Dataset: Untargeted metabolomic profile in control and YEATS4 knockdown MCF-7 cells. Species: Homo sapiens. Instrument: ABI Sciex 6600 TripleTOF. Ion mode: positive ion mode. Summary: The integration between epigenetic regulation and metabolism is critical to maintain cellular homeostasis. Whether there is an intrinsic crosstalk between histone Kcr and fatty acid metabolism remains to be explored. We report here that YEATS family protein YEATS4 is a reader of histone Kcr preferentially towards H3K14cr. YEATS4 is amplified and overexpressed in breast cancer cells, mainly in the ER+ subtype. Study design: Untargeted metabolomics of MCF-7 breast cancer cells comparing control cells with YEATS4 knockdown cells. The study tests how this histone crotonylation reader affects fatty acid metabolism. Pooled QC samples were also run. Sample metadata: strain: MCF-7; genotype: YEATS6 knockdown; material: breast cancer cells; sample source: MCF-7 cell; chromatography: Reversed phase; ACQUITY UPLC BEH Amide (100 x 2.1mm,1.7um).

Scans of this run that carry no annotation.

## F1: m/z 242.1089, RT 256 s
50.982 37 | 56.016 74 | 59.049 111 | 67.055 185 | 69.069 37
70.034 111 | 72.049 415 | 73.031 37 | 74.024 37 | 85.067 148
90.055 455 | 95.056 111 | 96.083 74 | 98.028 589 | 98.978 999
99.980 297 | 101.945 37 | 103.072 74 | 107.102 37 | 107.929 37
112.041 111 | 117.996 74 | 124.083 200 | 141.045 74 | 142.091 111
166.088 74 | 184.106 111 | 224.101 111

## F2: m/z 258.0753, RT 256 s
54.987 43 | 55.982 107 | 56.972 14 | 71.953 29 | 74.102 14
82.050 14 | 83.979 57 | 84.963 14 | 86.095 14 | 87.101 14
96.083 14 | 98.978 691 | 99.980 57 | 110.973 14 | 116.989 29
128.007 999 | 137.989 83 | 140.070 71 | 141.078 29 | 146.018 43
156.002 149 | 158.013 29 | 170.055 29 | 183.990 29 | 200.069 71
210.052 120 | 240.058 29 | 258.075 29

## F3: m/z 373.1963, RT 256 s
50.934 53 | 84.971 53 | 98.978 160 | 104.109 107 | 112.062 107
128.008 267 | 137.990 53 | 140.070 53 | 150.067 53 | 152.185 53
156.004 53 | 184.085 564 | 186.979 53 | 191.039 53 | 194.075 53
198.991 107 | 199.999 107 | 214.102 107 | 242.098 999 | 243.129 214
244.026 160 | 253.112 107 | 260.111 107 | 325.182 107 | 332.040 160
337.179 107 | 355.181 107 | 373.200 160

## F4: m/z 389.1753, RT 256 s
51.993 11 | 55.980 11 | 57.069 11 | 71.088 22 | 86.104 11
101.068 11 | 128.005 111 | 129.061 11 | 130.061 22 | 156.002 22
169.035 11 | 176.182 11 | 184.093 22 | 186.052 11 | 193.039 11
195.855 11 | 200.065 128 | 202.013 11 | 210.050 44 | 218.044 11
229.070 11 | 232.167 11 | 240.060 131 | 242.100 22 | 257.277 22
258.075 999 | 276.084 55 | 329.058 22

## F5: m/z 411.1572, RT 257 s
86.099 106 | 87.099 106 | 128.003 212 | 130.063 106 | 132.106 212
166.096 212 | 170.056 106 | 171.955 106 | 177.995 106 | 189.223 106
200.071 212 | 204.038 106 | 212.036 106 | 214.067 106 | 223.000 212
232.041 212 | 250.041 319 | 258.078 706 | 262.046 319 | 276.086 212
280.056 999 | 281.085 531 | 328.060 319 | 329.046 425 | 337.076 212
363.131 531 | 393.154 425 | 411.153 966

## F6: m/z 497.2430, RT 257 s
74.064 184 | 120.086 999 | 146.089 92 | 159.020 92 | 169.816 92
185.097 459 | 186.100 92 | 203.120 184 | 207.119 92 | 213.794 92
215.934 92 | 221.122 459 | 231.128 184 | 232.034 92 | 234.994 92
249.130 367 | 256.973 184 | 259.124 367 | 259.998 92 | 262.868 92
277.131 367 | 285.259 92 | 332.171 275 | 350.190 275 | 360.177 184
461.229 367 | 479.224 459 | 497.244 184

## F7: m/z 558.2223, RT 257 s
102.963 17 | 120.080 17 | 140.060 17 | 170.985 17 | 172.143 17
176.018 17 | 203.104 17 | 205.129 17 | 219.280 17 | 221.136 34
256.973 17 | 315.813 17 | 320.050 17 | 321.286 17 | 325.068 17
329.132 17 | 332.189 17 | 350.192 17 | 369.098 34 | 370.998 17
379.101 51 | 397.121 17 | 409.101 17 | 427.129 999 | 445.146 51
461.214 34 | 498.062 34 | 558.227 116

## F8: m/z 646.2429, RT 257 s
53.083 32 | 58.904 32 | 60.923 32 | 132.111 32 | 134.003 65
259.144 32 | 297.018 32 | 347.659 32 | 362.930 32 | 385.053 32
391.322 32 | 404.761 32 | 427.121 161 | 454.454 32 | 467.103 32
476.781 32 | 482.179 32 | 482.790 32 | 484.803 32 | 485.797 32
497.168 65 | 512.028 32 | 513.562 32 | 515.139 999 | 520.211 32
528.184 32 | 533.916 32 | 558.210 65

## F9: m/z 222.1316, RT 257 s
54.989 20 | 58.065 13 | 60.084 88 | 61.087 20 | 98.979 703
104.111 999 | 105.113 715

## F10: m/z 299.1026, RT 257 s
55.979 32 | 60.077 16 | 67.932 16 | 71.956 16 | 83.977 32
93.020 16 | 98.976 284 | 99.981 32 | 104.109 208 | 105.113 212
116.992 16 | 120.083 16 | 128.007 999 | 137.985 63 | 146.011 16
154.933 16 | 155.999 105 | 158.019 63 | 172.942 32 | 183.999 63
186.050 48 | 192.040 32 | 200.063 658 | 210.056 200 | 218.081 32
240.064 143 | 258.075 841 | 276.084 32

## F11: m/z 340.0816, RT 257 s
77.980 169 | 86.099 338 | 98.978 677 | 99.984 169 | 104.108 338
107.073 169 | 120.087 338 | 128.005 677 | 132.106 338 | 134.009 169
146.021 169 | 152.007 169 | 170.056 338 | 177.983 677 | 186.003 338
193.035 338 | 200.065 846 | 210.048 508 | 222.055 508 | 223.990 338
232.032 677 | 241.003 338 | 250.047 677 | 256.986 508 | 257.286 338
257.978 999 | 280.054 846 | 292.045 508

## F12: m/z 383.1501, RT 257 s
41.909 156 | 43.986 156 | 63.959 156 | 86.100 156 | 98.978 156
120.083 312 | 132.106 156 | 155.922 156 | 164.104 156 | 170.053 312
173.868 156 | 183.087 156 | 187.049 156 | 190.007 156 | 198.040 156
224.011 156 | 232.128 156 | 236.016 156 | 252.062 312 | 257.953 156
267.109 156 | 268.027 156 | 270.062 624 | 280.056 312 | 301.159 624
323.145 999 | 341.142 312 | 383.156 624

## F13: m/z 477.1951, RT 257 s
121.998 31 | 128.934 31 | 139.950 31 | 200.063 31 | 221.090 31
229.813 31 | 238.742 31 | 240.071 31 | 249.126 31 | 252.283 31
258.075 999 | 270.053 31 | 274.119 31 | 276.086 61 | 277.007 31
301.157 92 | 301.972 31 | 329.117 61 | 345.070 61 | 346.044 61
347.117 122 | 357.106 61 | 388.154 61 | 411.153 61 | 417.139 92
441.167 61 | 459.173 190 | 477.199 594

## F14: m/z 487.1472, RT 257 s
144.077 76 | 177.923 76 | 180.065 76 | 184.152 76 | 203.194 76
205.005 76 | 216.114 76 | 224.017 76 | 242.113 76 | 247.921 76
258.066 228 | 259.264 76 | 260.787 76 | 285.758 76 | 292.876 76
307.066 76 | 308.022 76 | 313.848 76 | 328.042 76 | 329.064 76
342.971 76 | 356.061 152 | 379.106 303 | 397.101 152 | 405.128 152
427.121 999 | 436.677 152 | 477.199 303

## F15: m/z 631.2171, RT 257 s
122.071 309 | 177.901 154 | 178.229 154 | 199.197 154 | 209.867 154
210.056 154 | 226.244 309 | 243.789 154 | 252.976 154 | 253.240 154
253.891 154 | 258.062 154 | 268.100 154 | 268.330 309 | 270.152 154
280.108 154 | 283.858 154 | 285.805 154 | 287.156 154 | 288.859 154
427.132 463 | 477.187 771 | 487.188 309 | 499.160 463 | 499.584 154
500.115 999 | 532.248 309 | 587.199 309

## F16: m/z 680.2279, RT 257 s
155.937 68 | 164.129 68 | 176.078 68 | 185.809 68 | 186.031 68
190.016 68 | 198.939 68 | 224.956 68 | 358.185 68 | 360.786 68
361.029 68 | 366.212 68 | 369.765 68 | 378.198 68 | 471.652 68
472.571 68 | 476.174 68 | 476.334 68 | 480.372 68 | 488.203 68
489.216 136 | 489.462 68 | 491.351 68 | 497.143 68 | 515.149 999
529.496 136 | 601.979 136 | 663.489 204

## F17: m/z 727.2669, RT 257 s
149.111 500 | 208.204 250 | 210.060 500 | 229.009 250 | 234.174 250
236.941 250 | 243.157 250 | 246.136 250 | 249.818 250 | 255.297 250
278.853 250 | 281.247 250 | 288.866 250 | 295.136 250 | 298.810 250
310.058 250 | 316.145 250 | 316.935 250 | 318.340 250 | 321.339 250
321.944 250 | 323.004 250 | 401.026 500 | 450.860 500 | 472.929 500
667.176 500 | 697.694 500 | 727.271 999

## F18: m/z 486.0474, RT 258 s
70.068 57 | 87.980 57 | 122.020 57 | 132.103 57 | 133.037 57
137.041 57 | 140.063 57 | 162.071 57 | 203.936 57 | 214.963 115
224.257 57 | 228.165 57 | 236.904 57 | 245.975 57 | 249.006 57
256.968 115 | 263.196 57 | 270.964 57 | 309.976 57 | 312.925 86
320.164 57 | 328.053 999 | 337.128 57 | 341.145 57 | 346.058 115
355.131 86 | 384.974 86 | 486.051 459

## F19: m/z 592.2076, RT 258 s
89.039 37 | 91.895 37 | 98.965 37 | 121.840 37 | 164.129 37
179.076 37 | 201.225 37 | 271.204 37 | 273.968 37 | 317.872 37
328.060 37 | 332.240 37 | 373.710 37 | 381.150 37 | 382.131 37
389.091 37 | 396.869 37 | 404.043 37 | 410.877 37 | 426.366 37
427.124 221 | 444.118 37 | 461.112 999 | 470.204 55 | 472.196 55
479.111 74 | 510.211 55 | 574.182 55

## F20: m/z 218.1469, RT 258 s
57.035 26 | 60.082 44 | 85.032 999 | 144.105 19

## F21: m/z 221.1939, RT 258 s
60.083 51 | 85.029 19 | 104.110 999 | 130.071 13 | 132.045 11
158.061 11

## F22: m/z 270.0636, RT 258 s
60.082 23 | 104.110 999

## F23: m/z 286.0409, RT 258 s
56.965 178 | 67.983 374 | 83.977 119 | 86.099 931 | 98.982 178
102.974 119 | 104.111 846 | 112.925 238 | 119.075 178 | 132.105 238
140.923 297 | 147.015 425 | 154.940 999 | 156.955 178 | 158.033 119
160.050 178 | 170.055 297 | 172.946 399 | 176.045 297 | 184.958 178
186.035 238 | 190.024 178 | 200.942 238 | 204.044 699 | 223.088 178
240.121 178 | 241.019 178 | 268.031 178

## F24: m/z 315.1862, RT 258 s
60.083 23 | 98.978 31 | 104.110 999 | 170.057 18 | 256.977 23

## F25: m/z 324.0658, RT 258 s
56.966 127 | 67.981 211 | 83.976 84 | 86.095 84 | 98.978 573
99.980 127 | 104.110 169 | 118.925 127 | 131.050 84 | 132.103 84
136.939 243 | 147.018 127 | 160.043 84 | 160.999 84 | 176.045 127
186.024 127 | 190.019 84 | 192.965 127 | 196.938 84 | 204.040 999
207.046 84 | 222.059 127 | 240.993 288 | 241.257 84 | 241.995 490
260.014 84 | 264.077 84 | 268.036 127

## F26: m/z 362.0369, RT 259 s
98.979 468 | 99.981 187 | 140.042 94 | 142.058 94 | 170.051 468
171.057 468 | 172.946 531 | 204.044 187 | 214.963 999 | 218.954 187
223.963 187 | 230.080 375 | 231.085 468 | 241.002 281 | 241.993 187
242.947 187 | 260.971 281 | 269.965 375 | 270.982 468 | 284.142 187
289.019 187 | 291.075 187 | 301.160 187 | 302.021 187 | 302.160 566
304.137 187 | 321.150 187 | 362.037 526

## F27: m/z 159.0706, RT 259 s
41.909 34 | 50.996 34 | 52.921 34 | 54.988 353 | 55.983 39
56.969 78 | 58.067 39 | 58.956 34 | 65.025 39 | 67.958 34
69.032 34 | 70.073 34 | 71.068 34 | 71.954 157 | 74.055 34
77.041 39 | 85.033 39 | 98.978 999 | 113.105 78 | 115.055 118
117.062 157 | 118.063 39 | 121.140 39 | 121.947 34 | 123.931 34
130.077 78 | 132.085 196 | 142.075 78

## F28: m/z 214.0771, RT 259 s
45.942 45 | 54.983 45 | 56.969 45 | 69.073 89 | 77.047 45
82.071 45 | 83.000 340 | 86.096 179 | 94.063 45 | 96.937 45
97.074 45 | 98.979 134 | 100.031 45 | 101.010 89 | 111.012 89
112.034 45 | 112.922 89 | 117.054 45 | 124.105 89 | 126.046 45
127.026 89 | 128.035 89 | 130.936 45 | 168.085 134 | 169.076 431
172.038 89 | 199.048 89 | 214.078 999

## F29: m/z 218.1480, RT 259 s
57.035 25 | 60.082 31 | 85.032 999

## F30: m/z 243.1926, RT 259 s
57.034 22 | 60.081 55 | 85.030 459 | 104.110 999 | 144.107 11

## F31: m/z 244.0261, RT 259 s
60.083 41 | 61.079 14 | 78.947 27 | 79.869 14 | 82.999 82
85.001 14 | 98.979 14 | 101.011 68 | 101.953 27 | 104.110 999
105.111 489 | 106.117 14 | 106.850 14 | 111.004 27 | 112.056 41
112.925 41 | 113.057 14 | 118.089 27 | 119.023 14 | 124.023 14
126.082 14 | 130.936 27 | 140.926 55 | 142.040 14 | 143.043 27
150.064 14 | 158.038 14 | 165.985 14

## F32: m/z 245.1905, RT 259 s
45.060 10 | 60.082 38 | 67.979 42 | 81.997 10 | 101.013 10
102.973 44 | 104.110 999 | 105.110 27 | 106.118 15 | 142.045 10
147.013 15 | 162.121 15 | 186.030 15 | 190.020 10 | 204.044 10

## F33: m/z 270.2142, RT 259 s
44.052 10 | 60.082 14 | 98.978 24 | 104.110 999 | 120.084 10
140.976 10 | 170.058 14 | 188.065 10

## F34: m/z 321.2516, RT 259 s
60.081 30 | 104.110 999

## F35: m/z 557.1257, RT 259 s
104.112 780 | 143.996 64 | 151.028 64 | 166.910 64 | 167.097 64
169.930 64 | 189.144 64 | 192.198 64 | 204.052 64 | 214.100 64
214.963 64 | 219.141 64 | 224.150 64 | 338.986 64 | 340.991 64
345.357 64 | 346.377 64 | 350.995 128 | 380.336 64 | 386.158 64
392.157 128 | 399.126 128 | 414.975 191 | 454.958 128 | 456.035 191
497.213 128 | 542.099 128 | 557.129 999

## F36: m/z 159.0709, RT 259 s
40.971 31 | 43.046 31 | 50.992 31 | 53.985 31 | 54.988 469
56.966 73 | 57.935 37 | 71.956 110 | 77.958 37 | 85.034 73
89.045 37 | 91.059 37 | 98.978 999 | 99.963 73 | 105.072 73
115.062 110 | 116.056 37 | 117.064 73 | 122.993 31 | 124.854 31
126.139 37 | 126.991 31 | 128.147 31 | 128.994 31 | 130.066 73
132.085 146 | 142.073 73 | 153.013 37

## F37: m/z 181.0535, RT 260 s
54.986 68 | 71.953 31 | 98.979 999

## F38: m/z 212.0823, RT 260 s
54.986 17 | 56.966 9 | 71.954 16 | 82.070 20 | 85.014 11
92.048 7 | 93.061 11 | 98.978 188 | 114.006 7 | 125.032 11
126.041 46 | 138.043 9 | 153.066 7 | 166.070 128 | 167.081 318
168.087 57 | 170.035 72 | 171.044 34 | 184.051 7 | 194.073 7
197.063 52 | 212.084 999

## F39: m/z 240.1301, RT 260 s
44.049 41 | 56.963 41 | 82.064 41 | 91.059 41 | 92.062 41
94.958 41 | 98.978 315 | 99.949 41 | 100.118 41 | 101.960 41
109.046 41 | 119.056 41 | 124.026 41 | 126.036 124 | 136.079 41
137.092 83 | 139.047 41 | 141.038 83 | 147.017 41 | 149.007 41
166.072 165 | 167.086 124 | 168.094 124 | 170.035 83 | 178.085 83
180.968 83 | 197.061 83 | 212.084 999

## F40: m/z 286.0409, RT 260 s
56.971 215 | 67.983 215 | 81.999 215 | 86.098 322 | 98.976 215
112.922 215 | 118.066 215 | 133.009 215 | 140.923 626 | 141.046 107
144.999 107 | 147.020 429 | 153.038 107 | 154.074 107 | 154.939 537
156.957 322 | 157.070 107 | 160.997 215 | 170.058 215 | 172.952 215
176.048 322 | 184.948 215 | 186.026 322 | 190.019 215 | 204.038 999
241.026 215 | 266.017 215 | 268.024 322

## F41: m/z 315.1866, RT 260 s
60.083 26 | 86.100 13 | 98.982 20 | 104.111 999 | 154.935 13
166.121 13 | 207.103 13 | 214.963 13 | 225.112 13 | 227.133 13
256.982 43

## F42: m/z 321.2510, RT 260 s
60.083 24 | 104.111 999

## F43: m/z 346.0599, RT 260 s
54.976 136 | 86.094 136 | 98.989 681 | 100.982 136 | 146.925 272
156.006 136 | 157.015 136 | 169.089 136 | 170.055 272 | 173.072 136
174.049 409 | 174.190 136 | 174.996 136 | 181.036 136 | 182.971 136
197.015 136 | 198.963 136 | 200.940 136 | 213.042 136 | 214.965 999
215.107 272 | 228.051 136 | 229.041 136 | 230.069 136 | 234.043 136
256.973 801 | 286.043 409 | 286.174 409

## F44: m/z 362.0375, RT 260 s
48.047 250 | 61.015 500 | 72.950 250 | 83.977 250 | 86.098 500
98.978 999 | 112.012 250 | 154.064 250 | 154.933 250 | 169.017 250
170.055 749 | 171.059 500 | 172.954 749 | 186.056 500 | 190.007 749
197.065 250 | 204.044 250 | 213.003 250 | 214.963 999 | 216.964 250
231.085 500 | 242.000 500 | 260.969 500 | 269.984 500 | 270.987 749
287.988 500 | 302.158 999 | 304.172 500

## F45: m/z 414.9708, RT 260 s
70.063 67 | 98.982 67 | 214.956 134 | 243.068 67 | 244.028 67
245.026 67 | 254.008 67 | 256.975 999 | 264.061 67 | 270.055 67
274.967 67 | 278.940 67 | 280.139 57 | 284.145 67 | 289.055 134
290.776 67 | 300.767 57 | 309.084 67 | 312.081 134 | 314.050 134
315.738 67 | 321.118 67 | 329.112 134 | 332.076 67 | 357.125 268
364.109 67 | 374.227 134 | 380.991 67

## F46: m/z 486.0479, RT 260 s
52.979 79 | 65.047 79 | 65.985 79 | 166.088 79 | 256.975 158
284.052 79 | 308.745 79 | 310.838 68 | 311.138 68 | 312.940 238
321.153 79 | 328.052 999 | 330.922 79 | 338.078 79 | 344.765 79
355.131 79 | 366.930 79 | 372.161 79 | 373.102 158 | 382.889 79
384.965 79 | 397.031 79 | 399.115 79 | 414.151 79 | 426.033 79
430.197 79 | 436.081 79 | 486.042 238

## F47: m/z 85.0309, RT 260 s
41.911 428 | 42.036 999 | 44.049 428 | 44.996 428 | 48.968 428
50.049 428 | 50.981 428 | 53.055 428 | 53.974 428 | 55.084 428
56.055 428 | 59.004 428 | 59.926 428 | 60.931 428 | 64.004 428
66.041 428 | 72.957 428 | 77.080 428

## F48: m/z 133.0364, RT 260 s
40.027 74 | 41.039 195 | 41.920 25 | 42.043 214 | 43.054 209
44.051 999 | 45.054 500 | 46.039 74 | 46.997 49 | 49.013 49
53.040 49 | 56.052 74 | 57.056 123 | 58.061 98 | 58.996 123
61.011 372 | 69.073 194 | 70.075 533 | 70.997 74 | 72.003 160
74.069 49 | 74.991 25 | 77.006 74 | 85.017 49 | 85.875 25
86.098 209 | 87.101 716 | 105.005 49

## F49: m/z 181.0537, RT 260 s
54.986 66 | 56.966 10 | 71.953 38 | 98.979 999

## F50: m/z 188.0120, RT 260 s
46.940 15 | 54.987 88 | 56.965 104 | 64.037 15 | 71.953 164
72.082 29 | 75.031 15 | 79.987 15 | 81.998 44 | 84.941 15
86.963 15 | 91.058 44 | 93.999 44 | 95.982 15 | 96.995 15
98.978 999 | 100.074 29 | 102.925 15 | 103.927 58 | 107.137 15
115.062 44 | 117.070 58 | 118.069 375 | 140.010 29 | 143.075 99
144.085 58 | 146.064 72 | 146.923 29

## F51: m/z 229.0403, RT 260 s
40.968 38 | 54.984 38 | 56.968 663 | 61.012 76 | 66.991 76
70.068 152 | 71.954 152 | 72.948 38 | 74.931 38 | 79.981 76
81.997 999 | 86.105 76 | 86.963 152 | 94.001 114 | 98.959 152
100.938 76 | 102.955 114 | 103.926 280 | 109.995 114 | 112.010 114
115.988 76 | 118.950 114 | 119.901 76 | 120.083 76 | 142.004 152
144.023 76 | 146.925 152 | 170.056 76
